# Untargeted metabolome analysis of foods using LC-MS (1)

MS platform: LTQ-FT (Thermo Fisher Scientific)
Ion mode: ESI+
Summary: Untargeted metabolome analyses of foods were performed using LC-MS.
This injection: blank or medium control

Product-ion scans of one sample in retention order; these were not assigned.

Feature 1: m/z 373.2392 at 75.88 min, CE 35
ProductMz | 136.8973 | 145.1882 | 169.1364 | 202.9230 | 207.2590 | 210.9686 | 214.1056 | 229.1458 | 265.2744 | 273.0173 | 279.1522 | 281.1672 | 285.2857 | 303.2193 | 306.0857 | 320.0281 | 327.2740 | 329.3081 | 330.0248 | 331.0178 | 337.3721 | 342.1366 | 343.1582 | 350.9595 | 352.8006 | 355.1594 | 356.2672 | 360.1856
RA | 4 | 3 | 6 | 10 | 4 | 3 | 4 | 3 | 12 | 3 | 24 | 19 | 5 | 5 | 3 | 3 | 9 | 6 | 5 | 4 | 9 | 8 | 3 | 6 | 6 | 100 | 6 | 4

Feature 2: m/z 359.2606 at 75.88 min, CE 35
ProductMz | 135.0853 | 137.1527 | 152.1541 | 160.8475 | 204.9939 | 233.0931 | 243.0580 | 245.1349 | 249.8246 | 251.2322 | 265.2220 | 280.2310 | 284.1640 | 310.1984 | 313.1542 | 315.3094 | 323.1364 | 326.8091 | 329.1534 | 341.3362
RA | 2 | 3 | 1 | 1 | 1 | 2 | 1 | 2 | 1 | 18 | 7 | 2 | 1 | 2 | 1 | 4 | 6 | 2 | 2 | 100

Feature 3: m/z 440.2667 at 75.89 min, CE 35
ProductMz | 131.1299 | 158.9189 | 164.1596 | 185.0119 | 207.0534 | 222.8735 | 228.8274 | 259.0794 | 265.1127 | 267.2278 | 277.3068 | 281.1490 | 339.7810 | 347.3523 | 348.3288 | 365.1158 | 370.8279 | 376.3393 | 382.2798 | 387.1411 | 395.3150 | 399.4195 | 402.2704 | 404.1850 | 413.7435 | 416.3927 | 421.4462 | 422.4990
RA | 11 | 10 | 8 | 19 | 24 | 22 | 23 | 11 | 15 | 6 | 9 | 13 | 23 | 12 | 15 | 16 | 6 | 16 | 55 | 6 | 6 | 14 | 21 | 30 | 17 | 9 | 50 | 100

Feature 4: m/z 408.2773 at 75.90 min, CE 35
ProductMz | 159.1267 | 187.2160 | 195.1883 | 196.7925 | 199.2197 | 203.0954 | 211.8343 | 241.0847 | 253.2859 | 261.2215 | 283.1647 | 302.9898 | 318.7810 | 320.3686 | 334.7222 | 337.1281 | 341.3138 | 355.0821 | 359.2126 | 366.7600 | 372.4449 | 373.3305 | 383.0741 | 385.9399 | 389.3178 | 390.4504 | 391.4418 | 393.4082
RA | 4 | 3 | 4 | 4 | 6 | 3 | 9 | 5 | 3 | 7 | 5 | 4 | 22 | 7 | 16 | 8 | 12 | 28 | 4 | 15 | 17 | 6 | 6 | 3 | 3 | 100 | 22 | 7

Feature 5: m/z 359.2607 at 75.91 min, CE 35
ProductMz | 186.9840 | 247.0657 | 251.2852 | 265.2821 | 291.1006 | 310.1374 | 323.2002 | 338.2766 | 339.3950 | 341.2594 | 342.4104 | 350.1064
RA | 4 | 6 | 12 | 4 | 1 | 4 | 6 | 1 | 2 | 100 | 2 | 2

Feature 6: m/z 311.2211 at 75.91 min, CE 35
ProductMz | 140.9406 | 167.0388 | 176.1973 | 177.2097 | 185.2067 | 187.1842 | 194.9473 | 197.0329 | 199.0297 | 211.1629 | 215.2184 | 223.0269 | 236.9436 | 251.2413 | 253.2374 | 265.2729 | 269.0536 | 269.9811 | 275.3008 | 276.0427 | 283.1468 | 293.2457
RA | 1 | 2 | 2 | 1 | 1 | 1 | 2 | 3 | 2 | 3 | 1 | 1 | 1 | 2 | 6 | 4 | 2 | 1 | 7 | 1 | 2 | 100

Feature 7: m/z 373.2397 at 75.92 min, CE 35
ProductMz | 140.9500 | 155.1975 | 169.1083 | 173.1637 | 197.1100 | 215.1900 | 227.2112 | 229.2469 | 233.2220 | 239.1825 | 242.9113 | 255.1331 | 261.2199 | 265.1974 | 271.0261 | 279.3443 | 281.2372 | 285.3010 | 295.2776 | 299.1378 | 304.9871 | 324.3829 | 327.0904 | 337.0613 | 342.2029 | 345.1077 | 355.1546 | 355.9103
RA | 2 | 3 | 5 | 9 | 3 | 2 | 2 | 2 | 3 | 2 | 3 | 4 | 4 | 8 | 4 | 21 | 13 | 3 | 2 | 8 | 3 | 3 | 11 | 12 | 4 | 6 | 100 | 2

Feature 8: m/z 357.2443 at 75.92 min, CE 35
ProductMz | 136.9815 | 138.9875 | 211.2045 | 216.9917 | 226.9680 | 247.3100 | 257.1951 | 263.2867 | 273.0292 | 294.3602 | 308.1052 | 311.1476 | 315.3909 | 316.0956 | 321.3344 | 339.2431 | 339.9906 | 348.7589
RA | 2 | 2 | 1 | 1 | 1 | 1 | 2 | 6 | 2 | 3 | 1 | 1 | 2 | 8 | 6 | 100 | 1 | 1

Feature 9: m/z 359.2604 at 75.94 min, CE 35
ProductMz | 128.1111 | 241.0227 | 243.1776 | 246.9588 | 251.2830 | 261.1781 | 265.2722 | 269.2221 | 270.9121 | 291.2277 | 309.0173 | 310.3543 | 315.3003 | 322.6874 | 327.0168 | 341.2802
RA | 1 | 1 | 2 | 1 | 23 | 3 | 12 | 3 | 1 | 3 | 1 | 4 | 12 | 10 | 4 | 100

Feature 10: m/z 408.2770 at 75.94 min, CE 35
ProductMz | 121.0273 | 139.0841 | 187.0400 | 216.8229 | 247.2203 | 251.2351 | 256.9568 | 261.1212 | 265.2469 | 267.1259 | 281.1887 | 283.2864 | 293.8375 | 295.2284 | 299.3309 | 315.1052 | 318.9091 | 323.1494 | 337.3303 | 341.1892 | 355.1892 | 359.4026 | 370.7518 | 372.0898 | 373.1284 | 380.2948 | 390.2701 | 391.2090
RA | 17 | 8 | 8 | 8 | 12 | 9 | 12 | 13 | 17 | 16 | 10 | 33 | 10 | 8 | 21 | 18 | 62 | 21 | 14 | 28 | 86 | 18 | 15 | 13 | 22 | 13 | 100 | 53

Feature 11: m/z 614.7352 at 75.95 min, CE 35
ProductMz | 250.8594 | 285.1841 | 320.2289 | 325.2099 | 345.4268 | 358.3755 | 363.3935 | 386.2610 | 418.8416 | 432.1569 | 433.3821 | 452.8592 | 456.2636 | 462.2592 | 475.4952 | 506.1452 | 520.3830 | 523.7060 | 531.9135 | 552.1627 | 561.1824 | 565.6995 | 568.6566 | 573.2411 | 594.5370 | 596.5805 | 597.3325 | 605.3646
RA | 7 | 50 | 17 | 13 | 8 | 16 | 13 | 35 | 13 | 12 | 15 | 11 | 8 | 40 | 57 | 7 | 33 | 7 | 14 | 11 | 9 | 11 | 24 | 22 | 12 | 34 | 100 | 46

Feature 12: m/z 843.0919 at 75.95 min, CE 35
ProductMz | 317.3146 | 420.0629 | 474.4835 | 610.4822 | 797.0076 | 824.8917 | 825.6081
RA | 19 | 7 | 8 | 46 | 8 | 100 | 35

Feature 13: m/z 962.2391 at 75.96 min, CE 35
ProductMz | 691.7795 | 771.3087
RA | 66 | 100

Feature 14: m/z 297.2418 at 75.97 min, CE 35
ProductMz | 138.9556 | 141.0728 | 143.1668 | 169.0775 | 173.1400 | 183.1062 | 195.2111 | 197.1184 | 203.1391 | 209.2008 | 219.0591 | 221.2417 | 223.0561 | 225.1514 | 227.1010 | 237.2775 | 239.0631 | 243.3088 | 251.1526 | 253.1860 | 256.2704 | 261.0160 | 269.2467 | 279.1882 | 280.0292
RA | 2 | 1 | 1 | 2 | 2 | 2 | 1 | 5 | 2 | 1 | 1 | 2 | 2 | 2 | 2 | 6 | 12 | 2 | 2 | 1 | 1 | 6 | 1 | 100 | 2

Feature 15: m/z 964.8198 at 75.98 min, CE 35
ProductMz | 382.7559 | 388.0289 | 480.4747 | 775.3657 | 822.4396 | 918.3650 | 921.2628 | 932.5558 | 955.0346
RA | 30 | 25 | 62 | 9 | 52 | 18 | 32 | 78 | 100

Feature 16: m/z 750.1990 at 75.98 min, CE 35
ProductMz | 353.2786 | 419.0097 | 473.2993 | 615.9517 | 661.2521 | 678.3978 | 689.4506 | 691.4280 | 712.1678 | 726.3655 | 731.4207 | 732.0898 | 732.8879 | 734.9456 | 741.9091
RA | 31 | 12 | 18 | 26 | 60 | 42 | 31 | 100 | 39 | 43 | 79 | 57 | 25 | 19 | 84

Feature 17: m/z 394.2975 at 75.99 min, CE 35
ProductMz | 154.9855 | 177.1581 | 196.0348 | 205.9977 | 220.0033 | 237.2345 | 279.6886 | 289.2424 | 305.2029 | 320.3003 | 328.6927 | 329.3126 | 332.3122 | 335.1469 | 335.9326 | 341.4045 | 343.1030 | 345.0095 | 349.4107 | 350.2019 | 354.7124 | 357.8705 | 362.2774 | 367.2687 | 370.3785 | 376.1476 | 377.2914 | 378.1125
RA | 3 | 4 | 12 | 2 | 2 | 5 | 13 | 7 | 3 | 8 | 4 | 14 | 14 | 4 | 16 | 39 | 2 | 8 | 4 | 6 | 3 | 3 | 5 | 8 | 11 | 32 | 100 | 14

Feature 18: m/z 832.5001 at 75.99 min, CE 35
ProductMz | 233.1571 | 274.9290 | 429.1918 | 502.3154 | 528.0513
RA | 45 | 7 | 42 | 13 | 100

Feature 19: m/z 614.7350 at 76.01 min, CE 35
ProductMz | 271.8064 | 410.3939 | 433.1435 | 449.0736 | 470.5698 | 472.0816 | 482.2516 | 499.9697 | 501.5368 | 520.2283 | 568.0530 | 569.9899 | 596.2668 | 597.0142 | 601.1993
RA | 9 | 67 | 62 | 55 | 19 | 55 | 100 | 44 | 8 | 40 | 33 | 52 | 47 | 40 | 98

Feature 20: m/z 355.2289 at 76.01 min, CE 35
ProductMz | 118.9990 | 138.9425 | 178.9899 | 189.0458 | 198.8904 | 207.2304 | 223.2068 | 225.1518 | 241.2276 | 255.1128 | 261.1918 | 309.3074 | 313.8059 | 319.3232 | 331.9176 | 337.2513 | 338.1474
RA | 2 | 1 | 1 | 1 | 1 | 4 | 1 | 4 | 2 | 2 | 2 | 1 | 54 | 4 | 5 | 100 | 2

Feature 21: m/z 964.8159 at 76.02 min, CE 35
ProductMz | 509.0295 | 545.4858 | 621.7466 | 839.5344 | 904.5585 | 947.4523
RA | 47 | 28 | 44 | 20 | 100 | 10

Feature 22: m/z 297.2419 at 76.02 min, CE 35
ProductMz | 139.0559 | 168.9526 | 182.9336 | 197.1112 | 201.2297 | 210.9916 | 221.2752 | 227.2421 | 237.1415 | 239.1259 | 243.2025 | 251.1229 | 252.9134 | 255.2249 | 261.1390 | 274.8829 | 276.0569 | 279.1449 | 281.0429 | 288.2698
RA | 4 | 1 | 2 | 9 | 1 | 1 | 2 | 1 | 4 | 7 | 1 | 5 | 2 | 2 | 9 | 1 | 2 | 100 | 2 | 4

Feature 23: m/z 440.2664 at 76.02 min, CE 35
ProductMz | 117.1253 | 131.0783 | 166.7955 | 169.1708 | 171.0437 | 228.2876 | 241.1013 | 299.2871 | 324.9820 | 327.3587 | 329.0981 | 339.1192 | 345.9870 | 362.2865 | 365.9180 | 386.1021 | 387.2139 | 391.3960 | 394.2939 | 399.0467 | 399.8402 | 404.2166 | 404.8727 | 405.4753 | 412.9638 | 413.8343 | 422.0962 | 423.0018
RA | 8 | 12 | 5 | 4 | 8 | 4 | 5 | 5 | 6 | 6 | 6 | 4 | 5 | 11 | 9 | 5 | 19 | 8 | 17 | 32 | 4 | 10 | 5 | 8 | 4 | 6 | 100 | 25

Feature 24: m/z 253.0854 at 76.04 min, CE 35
ProductMz | 104.1093 | 111.0990 | 128.9608 | 139.1040 | 151.0338 | 151.9922 | 155.0236 | 163.0855 | 167.0532 | 167.8473 | 174.8887 | 178.9444 | 183.0426 | 184.9855 | 194.1314 | 197.0610 | 199.0806 | 207.0107 | 210.1702 | 211.0833 | 217.2145 | 225.2051 | 225.8836 | 236.0536 | 238.0646 | 239.1425 | 241.2475 | 243.7824
RA | 2 | 3 | 6 | 2 | 100 | 7 | 3 | 2 | 2 | 2 | 3 | 3 | 5 | 6 | 2 | 9 | 2 | 6 | 5 | 7 | 13 | 9 | 5 | 2 | 14 | 7 | 3 | 2

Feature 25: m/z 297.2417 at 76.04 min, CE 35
ProductMz | 94.8736 | 104.9175 | 113.0486 | 123.0870 | 137.0544 | 139.0896 | 149.1641 | 165.2007 | 182.8013 | 197.0089 | 199.2404 | 209.1401 | 209.8231 | 214.8716 | 223.1137 | 223.7906 | 227.0823 | 235.2965 | 239.2685 | 243.0837 | 251.2972 | 257.2914 | 268.8786 | 279.1920 | 288.3267 | 292.0117
RA | 2 | 3 | 1 | 2 | 1 | 10 | 6 | 1 | 1 | 8 | 7 | 2 | 7 | 1 | 4 | 2 | 2 | 2 | 2 | 4 | 4 | 1 | 6 | 100 | 2 | 2

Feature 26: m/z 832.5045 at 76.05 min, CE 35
ProductMz | 281.1913 | 298.9319 | 313.1545 | 355.2594 | 397.4102 | 427.2603 | 485.3543 | 488.7065 | 579.3500 | 663.1779 | 675.2963 | 771.1151 | 814.0079 | 815.0582 | 815.6694
RA | 7 | 13 | 12 | 20 | 6 | 4 | 6 | 4 | 27 | 6 | 17 | 14 | 22 | 100 | 28

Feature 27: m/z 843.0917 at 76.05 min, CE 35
ProductMz | 489.3175 | 544.6934 | 776.5950 | 784.4103 | 789.0859 | 799.3917 | 823.9120 | 824.9825 | 826.5148
RA | 32 | 19 | 12 | 32 | 29 | 77 | 59 | 77 | 100

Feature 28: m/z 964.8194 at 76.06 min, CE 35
ProductMz | 945.8337
RA | 100

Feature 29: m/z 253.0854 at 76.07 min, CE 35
ProductMz | 94.9573 | 102.9964 | 110.8904 | 122.9240 | 129.1579 | 130.0484 | 136.8885 | 151.0173 | 151.8543 | 152.9741 | 154.9055 | 157.0097 | 166.9410 | 170.1795 | 174.8443 | 178.9421 | 185.1315 | 191.1400 | 195.0473 | 197.2017 | 207.1160 | 208.8103 | 211.1788 | 212.0519 | 217.1422 | 225.1555 | 235.2235 | 238.1881
RA | 3 | 7 | 2 | 10 | 4 | 8 | 2 | 100 | 6 | 4 | 4 | 4 | 3 | 2 | 1 | 3 | 7 | 3 | 11 | 14 | 5 | 2 | 2 | 2 | 21 | 17 | 68 | 35

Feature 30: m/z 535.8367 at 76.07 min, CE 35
ProductMz | 194.9463 | 205.0325 | 279.1380 | 281.1831 | 285.3051 | 289.2528 | 302.1349 | 311.8791 | 318.0757 | 323.0955 | 369.2251 | 378.2676 | 409.9442 | 414.3940 | 424.2429 | 425.2636 | 443.1407 | 447.5499 | 474.7294 | 475.4928 | 481.4141 | 489.0922 | 495.3205 | 499.5610 | 504.7457 | 517.7175 | 518.3971 | 519.8779
RA | 6 | 17 | 12 | 11 | 6 | 5 | 13 | 13 | 9 | 10 | 5 | 5 | 6 | 9 | 13 | 16 | 6 | 38 | 100 | 15 | 14 | 9 | 33 | 12 | 36 | 53 | 45 | 4

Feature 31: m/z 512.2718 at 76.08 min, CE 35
ProductMz | 284.0499 | 304.1104 | 326.9485 | 341.0837 | 360.2345 | 368.2275 | 378.2643 | 427.4697 | 428.2768 | 434.1392 | 442.8464 | 453.2425 | 463.2098 | 466.5052 | 468.3194 | 470.8130 | 474.4376 | 477.3511 | 481.3756 | 488.4334 | 493.5637 | 494.3472 | 495.3950 | 502.6816
RA | 16 | 12 | 5 | 29 | 21 | 25 | 68 | 14 | 22 | 52 | 11 | 20 | 27 | 13 | 26 | 79 | 8 | 100 | 18 | 26 | 48 | 80 | 23 | 19

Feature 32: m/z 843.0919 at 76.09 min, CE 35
ProductMz | 444.5596 | 782.4178
RA | 100 | 40

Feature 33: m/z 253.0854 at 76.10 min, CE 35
ProductMz | 76.9203 | 110.9454 | 121.0258 | 122.8844 | 127.0462 | 128.8630 | 140.8487 | 149.9877 | 151.0414 | 152.1453 | 161.1300 | 165.0338 | 167.1320 | 169.0641 | 170.9421 | 176.9408 | 179.8660 | 185.0410 | 197.2150 | 207.1720 | 211.1029 | 211.9155 | 225.1339 | 226.2710 | 235.0836 | 236.2750 | 238.0074 | 238.8740
RA | 2 | 1 | 11 | 5 | 2 | 9 | 5 | 3 | 100 | 4 | 4 | 2 | 17 | 5 | 15 | 3 | 1 | 4 | 2 | 15 | 7 | 3 | 10 | 5 | 29 | 4 | 18 | 5

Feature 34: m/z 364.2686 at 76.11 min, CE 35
ProductMz | 135.0980 | 137.1277 | 139.0224 | 151.0757 | 155.1129 | 161.0749 | 165.0612 | 189.1624 | 193.1660 | 198.9787 | 200.8738 | 211.1980 | 221.1328 | 229.8935 | 237.2169 | 259.3159 | 263.9947 | 295.2365 | 311.7048 | 312.8027 | 315.2222 | 319.0987 | 319.7973 | 320.8106 | 328.2901 | 329.0445 | 333.2074 | 346.2674
RA | 6 | 10 | 5 | 8 | 9 | 7 | 5 | 5 | 8 | 7 | 8 | 5 | 6 | 8 | 9 | 9 | 9 | 10 | 7 | 9 | 10 | 4 | 13 | 12 | 21 | 15 | 5 | 100

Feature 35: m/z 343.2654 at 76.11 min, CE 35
ProductMz | 307.2411 | 325.2090 | 326.0031
RA | 3 | 100 | 1

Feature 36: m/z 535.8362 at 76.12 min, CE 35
ProductMz | 176.9417 | 229.7631 | 230.9874 | 243.7990 | 269.0934 | 317.7233 | 378.4500 | 413.4518 | 428.2736 | 445.5013 | 456.0880 | 460.4471 | 465.1877 | 473.0833 | 475.1738 | 476.2195 | 489.4255 | 490.3325 | 494.0977 | 495.2864 | 499.8967 | 501.2215 | 503.5545 | 505.2443 | 510.0085 | 514.7535 | 517.5037 | 518.4218
RA | 8 | 5 | 3 | 4 | 4 | 24 | 7 | 3 | 3 | 3 | 4 | 4 | 3 | 5 | 100 | 3 | 18 | 5 | 8 | 29 | 4 | 8 | 20 | 15 | 5 | 6 | 8 | 22

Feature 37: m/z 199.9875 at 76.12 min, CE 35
ProductMz | 101.0013 | 121.0948 | 153.1558 | 154.0501 | 158.9362 | 176.8454 | 179.1935 | 181.8040 | 199.9905
RA | 1 | 1 | 1 | 1 | 100 | 1 | 1 | 2 | 2

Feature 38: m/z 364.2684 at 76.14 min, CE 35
ProductMz | 114.9344 | 121.1451 | 123.0463 | 127.0928 | 128.1380 | 133.1311 | 135.0573 | 147.1318 | 148.9019 | 151.9926 | 155.0617 | 175.2178 | 178.1579 | 191.1543 | 193.0075 | 196.8991 | 204.8664 | 259.2611 | 261.2097 | 263.8647 | 294.9334 | 319.2484 | 328.3935 | 329.0917 | 338.2117 | 346.0269 | 346.9624 | 349.8658
RA | 3 | 4 | 6 | 10 | 3 | 7 | 4 | 5 | 3 | 4 | 5 | 3 | 4 | 4 | 5 | 4 | 5 | 7 | 4 | 3 | 3 | 10 | 12 | 15 | 5 | 100 | 10 | 3

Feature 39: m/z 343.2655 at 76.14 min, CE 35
ProductMz | 302.1744 | 307.3177 | 325.2958 | 334.3287
RA | 1 | 1 | 100 | 1

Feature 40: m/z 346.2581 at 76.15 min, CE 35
ProductMz | 122.9299 | 131.0543 | 138.9943 | 155.0272 | 173.1860 | 176.8068 | 187.1591 | 208.9494 | 211.1760 | 216.9322 | 223.1743 | 226.8898 | 229.0574 | 234.9979 | 241.2570 | 248.8184 | 257.0998 | 275.1206 | 285.0214 | 293.0405 | 296.8768 | 298.7330 | 310.1813 | 310.9890 | 313.2520 | 328.2692 | 329.2555 | 343.1986
RA | 23 | 11 | 13 | 70 | 18 | 14 | 24 | 22 | 23 | 12 | 33 | 24 | 14 | 61 | 60 | 23 | 17 | 33 | 28 | 89 | 19 | 36 | 100 | 56 | 18 | 93 | 26 | 34

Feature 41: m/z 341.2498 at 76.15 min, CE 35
ProductMz | 109.0364 | 121.0350 | 131.1613 | 135.0215 | 146.9949 | 148.9639 | 165.0672 | 191.0945 | 205.2634 | 211.1212 | 245.2679 | 247.1216 | 271.3180 | 287.0291 | 295.3510 | 296.3691 | 305.2554 | 313.1763 | 323.2548 | 324.1253
RA | 2 | 1 | 1 | 1 | 1 | 2 | 2 | 1 | 1 | 2 | 2 | 3 | 1 | 1 | 1 | 1 | 3 | 1 | 100 | 1

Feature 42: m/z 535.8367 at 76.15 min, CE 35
ProductMz | 201.1423 | 217.8472 | 251.8092 | 269.1629 | 285.1396 | 311.1315 | 312.1001 | 324.2544 | 325.1017 | 356.1460 | 363.3724 | 419.4910 | 428.3807 | 440.0211 | 453.8954 | 458.8850 | 465.7091 | 474.8394 | 475.8948 | 480.5504 | 490.2902 | 500.3424 | 503.7242 | 504.7623 | 509.2503 | 517.5056 | 518.9947 | 526.7825
RA | 17 | 8 | 12 | 26 | 11 | 32 | 54 | 15 | 31 | 55 | 16 | 11 | 41 | 9 | 10 | 20 | 33 | 61 | 44 | 14 | 21 | 61 | 24 | 27 | 10 | 100 | 32 | 71

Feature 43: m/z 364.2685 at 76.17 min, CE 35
ProductMz | 105.0687 | 112.9979 | 120.9033 | 122.9552 | 141.1585 | 148.9382 | 154.8848 | 160.9167 | 170.9761 | 183.0732 | 189.0903 | 211.0718 | 223.1060 | 226.0451 | 229.1592 | 237.1311 | 279.1598 | 306.2116 | 314.9655 | 318.8050 | 319.7997 | 320.6969 | 323.0426 | 333.2078 | 336.4055 | 343.0708 | 346.1904 | 347.0878
RA | 7 | 8 | 3 | 6 | 7 | 4 | 5 | 3 | 15 | 4 | 11 | 7 | 4 | 8 | 4 | 17 | 9 | 6 | 6 | 11 | 10 | 4 | 8 | 4 | 14 | 8 | 100 | 27

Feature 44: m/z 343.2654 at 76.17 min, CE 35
ProductMz | 307.2781 | 325.2414
RA | 2 | 100

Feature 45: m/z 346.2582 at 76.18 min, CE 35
ProductMz | 148.9793 | 151.0674 | 165.0114 | 176.9881 | 179.0541 | 182.9565 | 186.9536 | 191.1107 | 196.9856 | 209.1984 | 211.1222 | 213.2586 | 217.2083 | 225.2200 | 235.2300 | 241.2007 | 251.2487 | 253.1300 | 275.3368 | 287.2902 | 293.2209 | 297.1161 | 299.9406 | 304.8846 | 310.2360 | 310.9715 | 327.7759 | 329.2141
RA | 9 | 9 | 18 | 26 | 8 | 12 | 9 | 14 | 36 | 25 | 30 | 14 | 12 | 10 | 36 | 91 | 34 | 14 | 100 | 13 | 95 | 25 | 23 | 14 | 53 | 50 | 93 | 54

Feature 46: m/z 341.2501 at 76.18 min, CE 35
ProductMz | 135.0319 | 143.0507 | 149.0155 | 158.9640 | 160.9133 | 173.1165 | 175.0308 | 201.1519 | 211.0317 | 247.2498 | 253.9617 | 295.1752 | 296.7691 | 299.1688 | 300.0293 | 305.2773 | 323.2501 | 324.0275
RA | 1 | 1 | 2 | 1 | 2 | 2 | 2 | 1 | 2 | 6 | 3 | 2 | 1 | 4 | 4 | 2 | 100 | 1

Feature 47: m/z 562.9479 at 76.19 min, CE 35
ProductMz | 152.0633 | 272.2101 | 295.1384 | 304.9467 | 334.9376 | 364.9788 | 374.0093 | 380.1951 | 381.4321 | 391.2565 | 394.1833 | 420.4581 | 432.3743 | 447.4174 | 468.7973 | 480.9062 | 500.8149 | 516.2661 | 517.0945 | 522.0195 | 527.6696 | 535.5788 | 539.5060 | 544.3549 | 545.2507 | 552.6927 | 553.8171
RA | 10 | 6 | 27 | 34 | 13 | 13 | 18 | 21 | 17 | 13 | 19 | 17 | 8 | 43 | 20 | 32 | 14 | 10 | 22 | 57 | 26 | 19 | 52 | 68 | 100 | 18 | 96

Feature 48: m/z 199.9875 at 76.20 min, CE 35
ProductMz | 158.9031 | 176.6522
RA | 100 | 1

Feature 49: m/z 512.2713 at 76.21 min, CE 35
ProductMz | 194.8772 | 231.9039 | 325.9371 | 339.9425 | 397.9589 | 409.7102 | 422.3509 | 425.2501 | 452.1390 | 452.9700 | 453.8320 | 456.2181 | 465.9973 | 466.7239 | 468.0860 | 471.3870 | 476.1897 | 494.0070 | 495.2275
RA | 8 | 17 | 9 | 11 | 3 | 18 | 27 | 17 | 12 | 14 | 5 | 15 | 11 | 9 | 32 | 14 | 39 | 100 | 17

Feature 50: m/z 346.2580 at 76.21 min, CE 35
ProductMz | 136.9772 | 146.9648 | 151.2004 | 154.8688 | 165.1967 | 167.0707 | 181.0237 | 197.0398 | 199.0612 | 203.0878 | 207.2626 | 221.1272 | 235.2127 | 237.1859 | 239.2460 | 253.1401 | 275.3181 | 293.3569 | 297.0677 | 298.3492 | 304.7639 | 310.2961 | 311.0302 | 315.2112 | 318.7933 | 328.2790 | 329.2586 | 337.7616
RA | 12 | 11 | 10 | 12 | 17 | 8 | 8 | 17 | 8 | 21 | 8 | 10 | 13 | 8 | 12 | 22 | 34 | 48 | 37 | 16 | 15 | 36 | 21 | 41 | 8 | 100 | 48 | 10

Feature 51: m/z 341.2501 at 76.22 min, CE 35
ProductMz | 106.8811 | 109.0761 | 120.9984 | 122.9678 | 135.0009 | 146.8966 | 149.0125 | 161.0318 | 164.9765 | 174.9237 | 187.2114 | 205.1184 | 215.2107 | 257.2954 | 267.1133 | 285.2173 | 297.1829 | 300.2185 | 305.3099 | 317.9401 | 323.3281
RA | 1 | 1 | 2 | 1 | 2 | 1 | 2 | 1 | 1 | 1 | 2 | 1 | 1 | 1 | 1 | 2 | 1 | 1 | 4 | 2 | 100
